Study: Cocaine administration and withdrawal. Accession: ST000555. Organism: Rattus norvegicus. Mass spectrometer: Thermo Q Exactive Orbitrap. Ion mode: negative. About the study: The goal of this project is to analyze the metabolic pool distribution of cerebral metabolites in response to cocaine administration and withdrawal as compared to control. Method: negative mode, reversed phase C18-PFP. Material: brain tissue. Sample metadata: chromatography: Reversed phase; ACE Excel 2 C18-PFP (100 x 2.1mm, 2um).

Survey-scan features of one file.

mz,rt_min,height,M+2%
245.1,2.51,1.1e4,-
404.2,2.51,7.6e3,-
515.2,2.51,7.5e3,-
920.6,2.51,5.9e3,-
862.3,2.51,5.8e3,-
912.5,2.52,2.2e4,-
126.2,2.52,1.2e4,-
885.1,2.52,8.5e3,-
863.6,2.52,6.5e3,-
284.2,2.52,6.0e3,-
370.2,2.53,6.3e3,-
221.1,2.53,3.6e4,-
144.0,2.54,2.4e4,-
161.0,2.54,1.1e4,-
214.1,2.54,7.4e3,-
661.5,2.54,7.0e3,-
549.2,2.54,5.8e3,-
543.2,2.55,1.9e4,25
463.1,2.55,7.3e3,-
578.2,2.55,7.1e3,-
441.1,2.56,3.3e4,13
427.3,2.56,7.8e3,-
389.2,2.56,2.5e4,-
576.2,2.56,2.1e4,-
429.1,2.56,5.9e3,-
215.2,2.57,1.6e4,-
265.0,2.57,1.3e4,-
385.2,2.57,1.2e4,-
259.1,2.57,6.3e3,-
388.4,2.57,6.1e3,-
486.2,2.58,3.2e4,15
471.1,2.58,1.5e4,-
302.1,2.58,9.0e3,-
354.2,2.58,8.0e3,-
373.1,2.59,1.6e4,-
657.3,2.59,1.3e4,-
226.2,2.59,8.7e3,-
577.3,2.60,8.6e3,-
829.0,2.60,7.6e3,-
436.2,2.60,1.3e4,-
